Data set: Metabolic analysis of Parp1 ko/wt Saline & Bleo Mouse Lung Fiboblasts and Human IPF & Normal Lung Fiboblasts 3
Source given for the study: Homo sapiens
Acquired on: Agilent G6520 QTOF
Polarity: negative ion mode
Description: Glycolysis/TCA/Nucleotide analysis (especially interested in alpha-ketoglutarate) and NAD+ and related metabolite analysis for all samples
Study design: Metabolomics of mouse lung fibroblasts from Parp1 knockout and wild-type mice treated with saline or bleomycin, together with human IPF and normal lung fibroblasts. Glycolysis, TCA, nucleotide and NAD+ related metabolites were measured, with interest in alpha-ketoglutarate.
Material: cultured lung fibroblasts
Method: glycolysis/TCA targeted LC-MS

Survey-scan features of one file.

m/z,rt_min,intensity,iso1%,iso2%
260.918,26.39,7.5e2,-,-
209.067,26.39,5.7e2,-,-
364.892,26.39,5.6e2,-,-
134.892,26.41,6.0e2,-,-
116.969,26.43,6.9e2,-,-
325.016,26.44,6.9e2,-,-
292.889,26.49,1.5e3,-,-
263.048,26.49,7.4e2,-,-
1080.008,26.51,7.2e2,54,-
305.019,26.53,1.6e3,-,-
968.000,26.53,1.5e3,35,-
940.004,26.53,9.8e2,-,-
856.981,26.53,8.2e2,-,-
728.987,26.53,8.2e2,-,-
171.137,26.53,7.6e2,-,-
999.007,26.53,6.9e2,-,-
1046.000,26.53,6.9e2,-,-
909.057,26.53,6.3e2,-,-
709.945,26.53,5.8e2,-,-
152.936,26.54,7.0e2,-,-
331.918,26.56,8.0e2,-,-
984.016,26.58,9.3e2,-,-
310.897,26.63,7.1e2,-,-
176.979,26.63,5.6e2,-,-
1034.989,26.64,8.5e2,-,-
299.003,26.64,5.7e2,-,-
195.811,26.66,6.7e2,-,-
882.819,26.66,6.1e2,-,-
197.806,26.69,9.9e2,-,-
281.248,26.69,9.2e2,-,-
1120.820,26.71,6.3e2,-,-
996.280,26.73,1.6e3,-,-
292.891,26.73,1.4e3,-,-
155.946,26.73,1.4e3,-,-
177.042,26.73,7.1e2,-,-
192.957,26.73,6.0e2,-,-
257.817,26.74,6.6e2,-,-
116.970,26.76,1.0e3,-,-
939.995,26.76,8.3e2,-,-
306.071,26.76,5.6e2,-,-
1005.967,26.78,8.3e2,-,-
959.975,26.79,1.2e3,-,-
248.044,26.79,7.3e2,-,-
693.970,26.79,6.2e2,-,-
1010.016,26.81,9.2e2,-,-
255.820,26.81,7.7e2,-,-
173.077,26.81,6.5e2,-,-
186.972,26.83,8.1e2,-,-
343.072,26.84,1.1e3,-,-
1080.005,26.86,7.3e2,-,-
909.044,26.86,6.1e2,-,-
310.900,26.88,6.9e2,-,-
470.258,26.88,5.9e2,-,-
233.924,26.89,6.0e2,-,-
1120.331,26.94,1.4e3,-,-
444.241,26.94,5.8e2,-,-
984.019,26.96,1.1e3,-,-
174.056,26.98,7.5e2,-,-
709.942,26.98,5.6e2,-,-
989.005,26.99,1.1e3,-,-
513.296,26.99,8.1e2,-,-
661.369,26.99,7.0e2,-,-
1177.224,26.99,5.6e2,-,-
176.044,27.01,1.4e3,-,-
1120.243,27.03,1.5e3,-,-
503.273,27.03,7.8e2,-,-
515.283,27.03,6.1e2,-,-
186.971,27.03,6.1e2,-,-
978.975,27.04,6.4e2,-,-
292.888,27.06,8.4e2,-,-
470.253,27.08,7.7e2,-,-
152.935,27.08,6.0e2,-,-
116.968,27.09,1.0e3,-,-
121.032,27.09,9.3e2,-,-
305.020,27.09,8.6e2,-,-
525.661,27.11,7.8e2,-,-
488.285,27.11,6.0e2,-,-
285.043,27.11,5.9e2,-,-
193.053,27.13,1.2e3,-,-
288.907,27.13,7.9e2,-,-
514.667,27.14,1.2e3,-,-
263.051,27.14,9.7e2,-,-
195.809,27.14,6.6e2,-,-
444.232,27.14,6.3e2,-,-
297.241,27.16,7.1e2,-,-
208.070,27.18,1.3e3,-,-
978.982,27.18,8.0e2,-,-
999.017,27.18,6.4e2,-,-
501.662,27.18,5.6e2,-,-
1034.980,27.19,8.3e2,-,-
663.344,27.19,6.5e2,-,-
253.217,27.21,1.2e3,-,-
284.265,27.21,9.0e2,-,-
248.043,27.21,8.4e2,-,-
488.279,27.21,7.3e2,-,-
312.169,27.23,1.0e3,-,-
437.264,27.23,7.9e2,-,-
265.149,27.24,8.3e2,-,-
635.357,27.24,7.3e2,-,-
463.285,27.24,6.1e2,-,-
983.995,27.26,1.1e3,-,-
325.182,27.28,1.2e3,-,-
489.278,27.28,8.0e2,-,-
433.294,27.29,9.2e2,-,-
309.173,27.29,7.2e2,-,-
1177.235,27.31,1.1e3,-,-
236.175,27.31,6.7e2,-,-
299.003,27.31,6.6e2,-,-
984.006,27.33,1.3e3,-,-
292.889,27.33,7.6e2,-,-
171.103,27.33,7.5e2,-,-
882.027,27.34,6.1e2,-,-
269.248,27.34,5.9e2,-,-
423.091,27.36,8.4e2,-,-
472.251,27.36,6.3e2,-,-
257.237,27.38,7.6e2,-,-
130.086,27.38,7.4e2,-,-
663.339,27.38,5.8e2,-,-
132.936,27.38,5.8e2,-,-
263.051,27.39,1.0e3,-,-
174.957,27.41,1.4e3,-,-
253.213,27.41,9.3e2,-,-
171.099,27.41,8.5e2,-,-
806.234,27.41,7.9e2,-,-
116.967,27.41,6.9e2,-,-
116.970,27.43,1.1e3,-,-
177.040,27.43,7.3e2,-,-
155.947,27.44,8.4e2,-,-
279.228,27.44,7.5e2,-,-
265.146,27.48,9.1e2,-,-
336.895,27.48,6.8e2,-,-
513.294,27.51,7.2e2,-,-
285.047,27.51,6.1e2,-,-
1005.975,27.54,1.0e3,-,-
433.293,27.54,7.2e2,-,-
192.071,27.56,6.3e2,-,-
136.890,27.58,8.5e2,-,-
1080.004,27.58,7.0e2,-,-
209.069,27.58,6.1e2,-,-
882.018,27.58,5.9e2,-,-
1005.964,27.59,6.8e2,-,-
305.020,27.59,6.7e2,-,-
607.376,27.59,5.8e2,-,-
663.348,27.59,5.7e2,-,-
156.948,27.61,7.1e2,-,-
249.158,27.63,6.4e2,-,-
984.016,27.64,1.2e3,-,-
339.031,27.64,7.4e2,-,-
155.946,27.66,9.2e2,-,-
345.088,27.66,8.9e2,-,-
255.822,27.66,8.1e2,-,-
233.924,27.66,7.0e2,-,-
195.034,27.68,5.9e2,-,-
1063.017,27.69,5.7e2,-,-
248.043,27.71,1.2e3,-,-
271.158,27.71,8.2e2,-,-
316.061,27.71,6.8e2,-,-
984.001,27.73,1.5e3,-,-
288.910,27.73,1.3e3,-,-
856.976,27.74,7.7e2,-,-
299.000,27.74,7.1e2,-,-
209.067,27.74,7.1e2,-,-
209.933,27.76,7.9e2,-,-
174.059,27.76,6.3e2,-,-
177.042,27.78,7.9e2,-,-
709.939,27.78,6.0e2,-,-
325.018,27.79,9.6e2,-,-
112.984,27.79,5.6e2,-,-
312.171,27.83,7.9e2,-,-
336.898,27.83,7.1e2,-,-
121.030,27.84,8.1e2,-,-
171.136,27.86,1.1e3,-,-
1007.996,27.86,9.3e2,-,-
292.891,27.88,6.6e2,-,-
325.183,27.89,9.4e2,-,-
271.158,27.91,9.7e2,-,-
470.252,27.91,6.4e2,-,-
186.971,27.91,5.6e2,-,-
312.907,27.93,1.1e3,-,-
305.022,27.98,9.0e2,-,-
177.040,27.98,7.1e2,-,-
345.092,27.98,7.0e2,-,-
280.984,27.98,6.3e2,-,-
176.986,27.99,7.9e2,-,-
174.956,28.01,1.4e3,-,-
423.095,28.01,7.5e2,-,-
417.073,28.01,6.9e2,-,-
129.090,28.01,6.0e2,-,-
271.154,28.03,8.2e2,-,-
265.150,28.03,6.8e2,-,-
236.178,28.03,6.6e2,-,-
209.066,28.03,6.5e2,-,-
121.030,28.04,7.9e2,-,-
257.814,28.04,7.9e2,-,-
257.240,28.04,6.7e2,-,-
725.530,28.04,5.7e2,-,-
1080.010,28.06,5.9e2,-,-
171.101,28.08,8.3e2,-,-
152.933,28.08,5.9e2,-,-
209.936,28.09,9.2e2,-,-
223.021,28.09,7.3e2,-,-
487.284,28.11,7.1e2,-,-
270.936,28.11,6.2e2,-,-
255.824,28.13,8.0e2,-,-
130.087,28.14,8.3e2,-,-
195.032,28.16,5.7e2,-,-
978.976,28.18,8.3e2,-,-
257.236,28.18,5.7e2,-,-
271.084,28.18,5.7e2,-,-
248.046,28.19,9.1e2,-,-
113.021,28.19,5.7e2,-,-
176.985,28.21,8.0e2,-,-
177.035,28.21,6.9e2,-,-
728.994,28.21,6.7e2,-,-
209.069,28.21,6.6e2,-,-
173.955,28.23,9.1e2,-,-
1008.006,28.23,6.7e2,-,-
339.028,28.23,6.7e2,-,-
233.924,28.24,6.5e2,-,-
151.054,28.24,5.7e2,-,-
171.135,28.26,1.1e3,-,-
332.914,28.26,6.7e2,-,-
257.819,28.28,7.1e2,-,-
257.240,28.29,6.2e2,-,-
234.921,28.31,8.4e2,-,-
177.040,28.31,8.1e2,-,-
154.997,28.31,6.9e2,-,-
116.072,28.31,6.2e2,-,-
274.051,28.33,9.7e2,-,-
209.932,28.33,7.6e2,-,-
336.898,28.33,6.8e2,-,-
152.933,28.34,5.8e2,-,-
174.954,28.36,1.1e3,-,-
265.147,28.36,1.0e3,-,-
856.979,28.36,9.1e2,-,-
327.014,28.36,5.7e2,-,-
288.908,28.38,1.2e3,-,-
691.968,28.38,1.1e3,-,-
351.215,28.38,7.3e2,-,-
284.267,28.39,1.2e3,-,-
209.934,28.39,8.8e2,-,-
233.921,28.39,7.1e2,-,-
211.063,28.39,5.6e2,-,-
345.086,28.41,7.8e2,-,-
994.025,28.41,6.1e2,-,-
435.079,28.41,5.7e2,-,-
209.064,28.41,5.5e2,-,-
299.004,28.44,9.2e2,-,-
325.181,28.44,9.0e2,-,-
255.819,28.44,6.1e2,-,-
271.082,28.46,6.6e2,-,-
279.233,28.48,6.3e2,-,-
281.250,28.51,9.1e2,-,-
234.922,28.53,8.3e2,-,-
325.014,28.56,8.3e2,-,-
305.022,28.56,7.4e2,-,-
423.086,28.56,6.7e2,-,-
173.955,28.58,1.1e3,-,-
212.929,28.58,6.2e2,-,-
116.972,28.59,1.0e3,-,-
312.905,28.59,9.8e2,-,-
309.174,28.59,5.7e2,-,-
174.987,28.61,8.8e2,-,-
288.909,28.63,1.1e3,-,-
271.156,28.63,7.7e2,-,-
435.084,28.63,6.5e2,-,-
345.090,28.63,6.3e2,-,-
194.905,28.66,1.4e3,-,-
345.087,28.66,7.9e2,-,-
195.034,28.66,7.9e2,-,-
325.019,28.66,7.6e2,-,-
255.821,28.66,6.7e2,-,-
724.499,28.66,5.8e2,-,-
884.004,28.66,5.7e2,-,-
152.934,28.68,6.8e2,-,-
351.219,28.68,6.3e2,-,-
292.892,28.68,6.2e2,-,-
142.019,28.68,5.9e2,-,-
199.169,28.69,8.3e2,-,-
325.186,28.71,8.4e2,-,-
253.218,28.73,1.2e3,-,-
299.004,28.73,7.9e2,-,-
380.996,28.73,5.6e2,-,-
271.083,28.76,5.7e2,-,-
984.001,28.78,1.4e3,-,-
171.137,28.78,1.2e3,-,-
999.018,28.78,8.0e2,-,-
209.068,28.78,7.1e2,-,-
284.266,28.79,1.2e3,-,-
177.039,28.79,9.1e2,-,-
271.157,28.79,8.9e2,-,-
305.022,28.79,6.9e2,-,-
357.930,28.81,7.4e2,-,-
941.000,28.81,5.8e2,-,-
312.908,28.83,8.8e2,-,-
339.030,28.83,5.9e2,-,-
151.052,28.83,5.7e2,-,-
312.905,28.84,8.0e2,-,-
271.086,28.84,7.5e2,-,-
959.978,28.86,1.6e3,-,-
253.215,28.86,9.8e2,-,-
423.085,28.86,5.7e2,-,-
1008.009,28.88,8.0e2,-,-
982.313,28.88,8.0e2,-,-
233.925,28.88,7.1e2,-,-
257.239,28.88,6.0e2,-,-
303.232,28.88,6.0e2,-,-
435.087,28.88,5.8e2,-,-
755.983,28.89,1.4e3,-,-
325.183,28.89,1.0e3,-,-
757.979,28.89,6.6e2,-,-
242.175,28.89,5.6e2,-,-
257.817,28.91,5.6e2,-,-
305.019,28.93,8.8e2,-,-
417.072,28.94,7.5e2,-,-
211.062,28.94,6.6e2,-,-
299.001,28.96,7.2e2,-,-
316.063,28.96,6.1e2,-,-
113.019,28.96,6.1e2,-,-
136.934,28.98,1.1e3,-,-
209.935,28.98,9.0e2,-,-
269.241,28.98,7.6e2,-,-
250.035,28.98,5.6e2,-,-
435.079,29.01,7.5e2,-,-
112.983,29.01,6.7e2,-,-
199.168,29.01,6.7e2,-,-
969.001,29.01,5.7e2,-,-
1007.995,29.03,8.4e2,-,-
1010.019,29.03,5.7e2,-,-
121.033,29.04,9.0e2,-,-
209.064,29.04,6.9e2,-,-
223.020,29.04,6.9e2,-,-
227.200,29.06,1.4e3,-,-
325.022,29.06,8.9e2,-,-
312.170,29.06,6.8e2,-,-
192.957,29.06,6.2e2,-,-
303.230,29.06,6.0e2,-,-
234.926,29.08,6.4e2,-,-
250.979,29.08,6.2e2,-,-
269.245,29.09,7.5e2,-,-
796.020,29.09,6.4e2,-,-
725.522,29.11,6.7e2,-,-
263.052,29.13,1.0e3,-,-
183.004,29.13,6.8e2,-,-
262.060,29.14,6.9e2,-,-
882.023,29.14,6.2e2,-,-
177.039,29.16,9.0e2,-,-
357.931,29.16,7.6e2,-,-
209.936,29.16,7.0e2,-,-
757.986,29.16,5.6e2,-,-
274.051,29.19,1.0e3,-,-
249.974,29.19,5.9e2,-,-
330.918,29.21,9.8e2,-,-
279.230,29.21,6.8e2,-,-
994.029,29.21,6.3e2,-,-
174.057,29.21,6.1e2,-,-
293.175,29.23,1.5e3,-,-
248.043,29.23,1.4e3,-,-
1008.003,29.23,8.8e2,-,-
305.017,29.24,7.0e2,-,-
233.927,29.24,6.6e2,-,-
194.905,29.26,1.3e3,-,-
856.986,29.26,1.0e3,-,-
129.090,29.26,8.3e2,-,-
286.100,29.28,6.0e2,-,-
171.137,29.29,1.3e3,-,-
136.891,29.29,8.3e2,-,-
271.082,29.29,6.6e2,-,-
608.105,29.29,5.5e2,-,-
253.215,29.31,1.2e3,-,-
208.071,29.33,1.3e3,-,-
121.031,29.33,9.9e2,-,-
209.069,29.33,6.8e2,-,-
112.984,29.34,6.8e2,-,-
316.061,29.34,6.6e2,-,-
116.071,29.34,5.7e2,-,-
130.086,29.36,9.7e2,-,-
174.989,29.36,8.9e2,-,-
288.905,29.36,7.6e2,-,-
171.135,29.38,1.3e3,-,-
129.093,29.38,6.2e2,-,-
909.054,29.38,5.9e2,-,-
194.907,29.39,1.3e3,-,-
325.015,29.39,1.0e3,-,-
345.087,29.39,8.1e2,-,-
423.093,29.39,7.2e2,-,-
380.985,29.39,6.1e2,-,-
299.004,29.41,1.0e3,-,-
121.036,29.41,8.5e2,-,-
233.921,29.41,6.7e2,-,-
281.247,29.43,1.4e3,-,-
709.942,29.43,6.2e2,-,-
257.239,29.44,6.7e2,-,-
339.027,29.46,8.9e2,-,-
1080.008,29.46,5.8e2,-,-
417.071,29.48,8.2e2,-,-
209.934,29.49,9.2e2,-,-
727.550,29.49,5.6e2,-,-
978.975,29.51,8.5e2,-,-
250.038,29.51,7.4e2,-,-
